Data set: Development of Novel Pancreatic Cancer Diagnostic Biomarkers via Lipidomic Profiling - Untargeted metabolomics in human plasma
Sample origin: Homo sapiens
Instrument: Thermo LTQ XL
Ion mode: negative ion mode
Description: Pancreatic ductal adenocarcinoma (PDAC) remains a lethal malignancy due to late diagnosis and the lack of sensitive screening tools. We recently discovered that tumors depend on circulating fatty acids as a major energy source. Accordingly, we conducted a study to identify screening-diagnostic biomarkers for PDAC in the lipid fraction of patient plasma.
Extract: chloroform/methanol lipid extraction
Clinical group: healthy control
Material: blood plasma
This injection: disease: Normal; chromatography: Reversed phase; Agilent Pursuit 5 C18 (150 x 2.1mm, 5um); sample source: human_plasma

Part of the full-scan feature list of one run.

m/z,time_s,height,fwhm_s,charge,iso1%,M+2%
89.0,31,6.7e4,11,-,-,-
91.0,33,8.3e5,4,-,-,-
91.0,39,7.7e5,3,-,-,-
89.0,44,5.4e4,8,-,-,-
91.0,52,8.7e5,3,-,-,-
250.1,52,8.1e4,49,-,-,-
89.0,55,6.7e4,8,-,-,-
160.8,62,6.5e5,2,-,-,-
162.8,62,6.4e5,4,-,-,-
154.9,63,3.1e5,2,-,-,-
94.9,65,1.5e6,7,-,-,-
150.9,65,1.4e6,3,-,-,-
152.9,65,1.3e6,3,-,-,-
268.8,65,9.8e5,3,-,-,-
210.8,65,8.1e5,3,-,-,-
270.8,65,6.4e5,3,-,-,-
81.0,65,6.2e5,2,-,-,-
208.8,65,6.0e5,3,-,-,-
266.8,65,6.0e5,3,-,-,-
154.9,65,4.5e5,3,-,-,-
212.8,65,4.1e5,2,-,-,-
92.9,65,1.2e6,8,-,-,-
96.9,65,2.8e5,2,-,-,-
215.0,66,2.3e6,9,-,-,-
217.0,66,7.4e5,10,-,-,-
218.9,66,3.4e5,6,-,-,-
220.9,66,3.1e5,6,-,-,-
103.0,69,2.0e6,11,-,-,-
105.0,69,6.7e5,10,-,-,-
228.9,70,4.5e5,8,-,-,-
230.9,70,2.6e5,6,-,-,-
238.9,72,5.8e5,8,-,-,-
170.9,72,5.0e5,10,-,-,-
113.0,73,3.6e6,9,-,-,-
181.0,73,6.8e5,7,-,-,-
129.0,73,3.5e5,5,-,-,-
225.1,74,1.0e6,11,-,-,-
249.0,74,5.3e5,6,-,-,-
209.1,74,3.6e5,11,-,-,-
179.1,74,1.2e6,11,-,-,-
157.0,76,1.1e6,9,-,-,-
89.0,76,9.7e5,11,-,-,-
269.1,76,5.9e5,8,-,-,-
420.2,77,2.2e5,3,-,-,-
147.0,77,8.5e5,5,-,-,-
201.0,77,3.7e5,4,-,-,-
464.3,77,2.1e5,3,-,-,-
91.0,78,1.0e6,19,-,-,-
149.0,78,2.7e5,4,-,-,-
103.0,78,2.0e5,4,-,-,-
167.0,79,3.3e5,8,-,-,-
187.0,80,2.7e5,2,-,-,-
94.9,81,6.1e5,21,-,-,-
150.9,81,4.0e5,21,-,-,-
208.8,81,1.9e5,10,-,-,-
108.9,81,1.8e5,6,-,-,-
152.9,81,3.9e5,21,-,-,-
210.8,81,2.1e5,16,-,-,-
129.1,82,5.7e5,5,-,-,-
171.1,84,1.7e5,3,-,-,-
91.0,93,1.6e6,3,-,-,-
160.8,93,9.1e5,23,-,-,-
162.8,93,9.1e5,22,-,-,-
197.8,93,6.9e5,21,-,-,-
195.8,93,4.8e5,21,-,-,-
199.8,93,3.0e5,21,-,-,-
164.8,93,2.6e5,22,-,-,-
242.2,97,6.6e5,7,-,-,-
154.9,97,1.4e5,17,-,-,-
278.2,97,2.6e5,6,-,-,-
410.2,104,3.6e6,15,1,23,-
412.2,105,1.1e6,15,1,21,-
374.2,106,5.2e5,11,-,-,-
420.2,107,3.8e6,11,1,26,-
239.1,109,1.9e5,7,-,-,-
199.8,113,2.0e5,25,-,-,-
344.0,113,1.6e5,15,-,-,-
164.9,113,1.5e5,19,-,-,-
154.9,117,1.4e5,14,-,-,-
187.1,123,1.2e5,4,-,-,-
293.2,124,2.5e6,9,1,17,-
329.2,124,9.2e5,9,1,17,-
331.1,124,2.9e5,8,-,-,-
191.1,125,4.7e5,8,-,-,-
351.1,125,2.9e5,9,-,-,-
239.1,127,1.8e5,8,-,-,-
164.9,131,1.8e5,21,-,-,-
255.8,132,2.4e5,29,-,-,-
154.9,132,1.1e5,23,-,-,-
219.8,137,1.6e5,20,-,-,-
257.8,138,2.2e5,29,-,-,-
329.2,138,1.3e5,17,-,-,-
221.8,138,1.1e5,16,-,-,-
187.1,138,9.4e4,51,-,-,-
91.0,143,2.1e6,2,-,-,-
175.0,143,3.0e5,62,-,-,-
164.9,143,2.3e5,37,-,-,-
105.0,143,1.8e5,58,-,-,-
213.0,143,1.7e5,33,-,-,-
170.9,143,1.5e5,12,-,-,-
344.0,143,1.5e5,39,-,-,-
141.0,143,1.4e5,8,-,-,-
213.1,148,1.2e5,9,-,-,-
311.2,149,8.8e4,10,-,-,-
232.9,149,7.3e4,13,-,-,-
267.1,149,6.6e4,3,-,-,-
91.0,157,6.8e5,4,-,-,-
113.0,157,1.2e6,86,-,-,-
242.9,157,9.9e4,35,-,-,-
159.0,158,5.1e4,12,-,-,-
265.1,160,1.2e5,7,-,-,-
233.1,161,1.8e5,5,-,-,-
233.2,162,2.3e5,4,-,-,-
297.2,162,6.1e4,8,-,-,-
277.1,168,1.4e5,6,-,-,-
215.2,170,2.1e5,9,-,-,-
239.2,172,1.6e5,5,-,-,-
249.0,173,1.1e5,27,-,-,-
201.1,173,8.2e4,35,-,-,-
91.0,175,5.8e5,10,-,-,-
239.1,177,3.1e5,7,-,-,-
311.2,179,2.4e5,12,-,-,-
421.2,181,3.2e5,6,-,-,-
315.3,184,1.0e5,4,-,-,-
429.3,187,5.3e5,5,1,23,-
459.3,187,3.1e5,8,-,-,-
427.3,187,1.7e6,5,1,26,-
391.3,188,6.3e6,6,1,24,3
449.3,188,2.4e5,8,-,-,-
454.3,188,2.0e5,4,-,-,-
243.2,191,1.2e5,29,-,-,-
105.0,191,8.8e4,19,-,-,-
295.2,193,6.3e4,3,-,-,-
241.2,194,3.3e5,6,-,-,-
325.2,194,2.6e5,10,-,-,-
293.2,194,8.6e4,4,-,-,-
250.1,195,9.7e5,6,1,14,-
343.2,197,7.0e4,4,-,-,-
311.2,199,6.3e4,3,-,-,-
313.1,201,3.9e5,4,-,-,-
181.0,201,2.0e5,72,-,-,-
243.2,201,1.6e5,12,-,-,-
229.2,201,1.3e5,83,-,-,-
315.1,201,1.3e5,4,-,-,-
249.0,201,1.1e5,21,-,-,-
323.2,201,4.6e5,4,-,-,-
277.2,201,1.1e5,4,-,-,-
267.2,203,1.1e5,5,-,-,-
297.2,206,4.3e5,8,1,20,-
365.2,206,6.1e4,2,-,-,-
339.2,207,2.8e5,8,-,-,-
243.2,210,3.2e5,8,-,-,-
257.2,212,1.9e5,52,-,-,-
145.1,212,5.9e4,13,-,-,-
512.3,214,5.1e5,5,1,22,-
502.3,214,8.9e4,3,-,-,-
586.3,214,2.8e5,5,1,31,-
498.3,215,1.1e5,3,-,-,-
562.3,216,1.3e5,5,-,-,-
538.3,222,1.0e6,5,1,25,-
473.3,222,5.0e5,5,1,34,-
271.2,222,2.5e5,41,-,-,-
269.2,222,2.1e5,6,-,-,-
297.2,222,2.0e5,10,-,-,-
528.3,222,1.5e5,5,-,-,-
378.2,222,1.4e5,5,-,-,-
187.1,222,9.9e4,51,-,-,-
201.1,222,8.8e4,53,-,-,-
173.1,223,1.7e5,102,-,-,-
249.1,226,2.0e5,5,-,-,-
145.1,227,6.7e4,6,-,-,-
612.3,228,3.4e5,5,1,33,-
524.3,230,3.4e5,5,-,-,-
588.3,230,3.1e5,5,-,-,-
500.3,230,2.3e5,4,-,-,-
295.2,232,1.4e5,5,-,-,-
564.3,232,1.3e6,5,1,28,-
285.2,232,2.6e5,33,-,-,-
476.3,233,4.4e5,4,1,24,-
554.3,233,9.5e4,4,-,-,-
311.3,233,6.9e4,15,-,-,-
215.2,233,6.7e4,11,-,-,-
379.2,237,2.2e5,4,-,-,-
530.3,237,1.4e5,13,-,-,-
145.1,238,6.5e4,7,-,-,-
325.3,240,7.1e4,9,-,-,-
590.3,241,1.6e5,4,-,-,-
566.3,241,1.0e5,3,-,-,-
540.3,243,3.4e6,7,1,27,5
452.3,245,2.4e5,5,1,23,-
339.2,248,1.1e6,4,1,25,-
297.2,250,3.4e5,5,-,-,-
566.3,250,1.3e6,5,1,30,-
313.3,251,3.0e5,5,-,-,-
478.3,251,1.4e5,3,-,-,-
556.3,251,9.3e4,3,-,-,-
187.1,251,8.6e4,6,-,-,-
201.1,251,7.8e4,6,-,-,-
301.2,252,6.1e5,4,1,21,-
257.2,252,9.5e4,14,-,-,-
